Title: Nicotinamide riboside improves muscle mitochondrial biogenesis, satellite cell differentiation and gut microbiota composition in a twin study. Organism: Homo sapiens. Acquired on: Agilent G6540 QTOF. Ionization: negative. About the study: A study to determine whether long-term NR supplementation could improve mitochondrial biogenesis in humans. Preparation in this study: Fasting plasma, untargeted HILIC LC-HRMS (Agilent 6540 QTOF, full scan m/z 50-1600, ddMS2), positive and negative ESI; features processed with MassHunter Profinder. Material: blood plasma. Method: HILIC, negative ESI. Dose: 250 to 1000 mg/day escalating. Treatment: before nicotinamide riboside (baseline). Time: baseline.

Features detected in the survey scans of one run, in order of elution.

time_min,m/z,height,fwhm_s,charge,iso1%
4.15,440.996,1.1e3,32,-,-
4.15,424.991,1.1e3,29,-,-
4.15,476.997,1.1e3,11,-,-
4.15,532.993,1.1e3,7,-,-
4.15,436.996,9.9e2,22,-,-
4.15,364.995,9.4e2,6,-,-
4.15,284.996,9.3e2,5,-,-
4.15,280.985,8.9e2,13,-,-
4.15,230.990,8.9e2,3,-,-
4.15,470.990,8.7e2,5,-,-
4.15,717.002,8.6e2,17,-,-
4.15,750.999,8.1e2,21,-,-
4.15,831.011,7.9e2,11,-,-
4.16,432.996,1.2e3,40,-,-
4.16,688.997,1.2e3,25,-,-
4.16,685.005,1.1e3,6,-,-
4.16,753.003,1.1e3,17,-,-
4.16,522.993,1.1e3,3,-,-
4.16,516.999,1.0e3,23,-,-
4.16,570.997,9.8e2,23,-,-
4.16,252.992,9.7e2,17,-,-
4.16,723.000,9.3e2,20,-,-
4.16,629.003,9.1e2,20,-,-
4.16,352.988,9.1e2,13,-,-
4.16,700.999,8.9e2,9,-,-
4.16,775.003,8.8e2,21,-,-
4.16,360.992,8.7e2,6,-,-
4.16,761.006,8.3e2,34,-,-
4.16,609.003,8.2e2,12,-,-
4.16,266.989,8.1e2,4,-,-
4.18,564.999,1.1e3,20,-,-
4.18,418.998,1.1e3,17,-,-
4.18,668.995,1.1e3,7,-,-
4.18,520.999,1.0e3,11,-,-
4.18,316.988,9.9e2,10,-,-
4.18,572.998,9.9e2,33,-,-
4.18,729.001,9.8e2,23,-,-
4.18,423.002,9.5e2,7,-,-
4.18,617.001,9.4e2,20,-,-
4.18,658.998,9.1e2,13,-,-
4.18,743.008,8.9e2,23,-,-
4.18,566.996,8.8e2,15,-,-
4.18,644.994,8.8e2,24,-,-
4.18,675.001,8.4e2,23,-,-
4.18,664.999,8.1e2,16,-,-
4.18,683.000,7.9e2,7,-,-
4.19,382.997,1.1e3,40,-,-
4.19,322.993,1.1e3,24,-,-
4.19,342.987,1.1e3,24,-,-
4.19,370.997,1.1e3,17,-,-
4.19,366.998,1.0e3,24,-,-
4.19,482.998,9.9e2,25,-,-
4.19,677.002,9.7e2,35,-,-
4.19,476.989,9.6e2,19,-,-
4.19,721.001,9.3e2,21,-,-
4.19,713.002,9.1e2,12,-,-
4.19,748.995,9.0e2,23,-,-
4.19,546.996,8.9e2,14,-,-
4.19,336.991,8.4e2,12,-,-
4.19,558.995,8.3e2,13,-,-
4.20,356.995,1.2e3,23,-,-
4.20,448.999,1.2e3,22,-,-
4.20,499.001,1.1e3,24,-,-
4.20,534.996,1.1e3,72,-,-
4.20,597.001,1.1e3,21,-,-
4.20,637.001,1.0e3,38,-,-
4.20,420.994,1.0e3,5,-,-
4.20,492.996,9.8e2,18,-,-
4.20,560.996,9.5e2,29,-,-
4.20,691.000,8.8e2,9,-,-
4.20,711.009,8.7e2,6,-,-
4.20,576.997,8.6e2,25,-,-
4.20,705.004,8.4e2,13,-,-
4.20,478.996,8.3e2,13,-,-
4.21,531.001,1.2e3,18,-,-
4.21,581.003,1.1e3,6,-,-
4.21,328.988,1.1e3,7,-,-
4.21,526.997,1.1e3,29,-,-
4.21,638.997,1.0e3,28,-,-
4.21,416.993,1.0e3,7,-,-
4.21,262.993,8.6e2,29,-,-
4.21,362.991,8.3e2,11,-,-
4.21,380.994,8.1e2,10,-,-
4.21,746.991,8.0e2,3,-,-
4.22,594.995,1.1e3,7,-,-
4.22,681.002,1.0e3,67,-,-
4.22,334.987,1.0e3,6,-,-
4.22,346.995,9.1e2,26,-,-
4.22,876.998,8.9e2,16,-,-
4.22,744.995,8.9e2,4,-,-
4.22,648.999,8.7e2,7,-,-
4.22,824.997,8.4e2,6,-,-
4.22,510.994,8.2e2,23,-,-
4.22,503.003,8.0e2,7,-,-
4.23,580.997,1.1e3,7,-,-
4.23,354.989,1.1e3,7,-,-
4.23,494.997,1.1e3,21,-,-
4.23,438.998,9.5e2,8,-,-
4.23,599.001,8.9e2,10,-,-
4.23,706.996,8.2e2,10,-,-
4.24,471.000,9.9e2,8,-,-
4.24,538.994,9.5e2,31,-,-
4.24,641.002,8.5e2,10,-,-
4.25,714.996,1.1e3,18,-,-
4.25,378.998,9.5e2,17,-,-
4.25,316.993,9.4e2,7,-,-
4.25,901.006,8.1e2,26,-,-
4.26,569.001,9.8e2,55,-,-
4.26,566.995,9.6e2,9,-,-
4.26,274.993,9.1e2,68,-,-
4.26,446.997,8.7e2,16,-,-
4.26,119.036,8.0e2,56,-,-
4.26,773.008,7.9e2,14,-,-
4.27,302.991,8.8e2,15,-,-
4.27,811.004,8.2e2,13,-,-
4.28,486.997,1.1e3,18,-,-
4.28,470.993,1.0e3,9,-,-
4.28,462.996,1.0e3,14,-,-
4.28,230.988,8.2e2,7,-,-
4.29,502.994,1.1e3,4,-,-
4.29,396.993,1.1e3,13,-,-
4.29,765.005,9.7e2,30,-,-
4.29,296.995,8.5e2,5,-,-
4.29,578.994,8.1e2,11,-,-
4.30,453.000,1.1e3,18,-,-
4.30,386.990,9.9e2,23,-,-
4.30,360.989,8.2e2,7,-,-
4.31,338.994,1.1e3,12,-,-
4.31,529.002,9.5e2,21,-,-
4.31,719.002,8.9e2,15,-,-
4.31,162.839,8.6e2,3,-,-
4.32,458.994,1.1e3,20,-,-
4.32,344.985,1.1e3,11,-,-
4.32,256.986,1.0e3,32,-,-
4.32,368.992,9.4e2,6,-,-
4.32,390.995,8.6e2,7,-,-
4.32,883.009,8.1e2,40,-,-
4.32,464.992,7.9e2,4,-,-
4.33,689.002,1.1e3,10,-,-
4.33,693.001,9.0e2,14,-,-
4.34,416.999,1.2e3,26,-,-
4.35,672.999,1.0e3,15,-,-
4.35,296.997,9.4e2,15,-,-
4.35,509.001,9.1e2,5,-,-
4.35,713.012,8.6e2,6,-,-
4.35,402.998,8.6e2,5,-,-
4.35,480.999,8.3e2,10,-,-
4.36,571.002,1.1e3,12,-,-
4.36,650.996,9.3e2,17,-,-
4.36,465.000,8.5e2,7,-,-
4.36,444.996,8.3e2,7,-,-
4.36,559.000,8.2e2,18,-,-
4.36,286.980,8.1e2,4,-,-
4.36,646.994,7.9e2,13,-,-
4.37,512.996,1.0e3,7,-,-
4.37,310.993,9.3e2,8,-,-
4.37,540.992,8.6e2,15,-,-
4.37,861.007,8.4e2,43,-,-
4.37,563.004,8.2e2,9,-,-
4.37,476.997,8.0e2,9,-,-
4.38,130.992,1.2e3,25,-,-
4.38,422.996,1.2e3,13,-,-
4.38,502.994,1.2e3,7,-,-
4.38,302.993,1.1e3,12,-,-
4.38,641.003,9.3e2,13,-,-
4.38,334.991,9.1e2,9,-,-
4.38,428.997,9.0e2,6,-,-
4.39,584.996,1.0e3,18,-,-
4.39,418.993,9.7e2,9,-,-
4.39,286.993,9.3e2,6,-,-
4.39,789.010,8.5e2,31,-,-
4.39,581.004,8.0e2,9,-,-
4.39,797.011,7.9e2,6,-,-
4.40,426.990,1.1e3,15,-,-
4.40,450.997,1.1e3,16,-,-
4.40,637.002,1.1e3,10,-,-
4.40,341.002,1.0e3,12,-,-
4.40,574.997,9.8e2,14,-,-
4.40,586.989,9.0e2,4,-,-
4.40,727.006,8.8e2,10,-,-
4.40,623.002,8.6e2,18,-,-
4.40,226.996,8.1e2,6,-,-
4.40,911.003,7.9e2,9,-,-
4.40,331.001,7.9e2,8,-,-
4.41,389.000,1.1e3,26,-,-
4.41,380.991,9.0e2,5,-,-
4.41,711.001,8.8e2,11,-,-
4.41,460.998,8.7e2,11,-,-
4.41,619.006,8.6e2,11,-,-
4.41,595.001,8.5e2,9,-,-
4.41,684.997,8.5e2,28,-,-
4.41,412.998,8.0e2,12,-,-
4.42,745.006,9.3e2,11,-,-
4.42,500.999,9.3e2,15,-,-
4.42,304.994,9.0e2,12,-,-
4.42,652.999,8.8e2,19,-,-
4.42,747.003,8.6e2,12,-,-
4.42,415.001,8.4e2,6,-,-
4.42,759.003,8.3e2,50,-,-
4.42,649.004,8.1e2,18,-,-
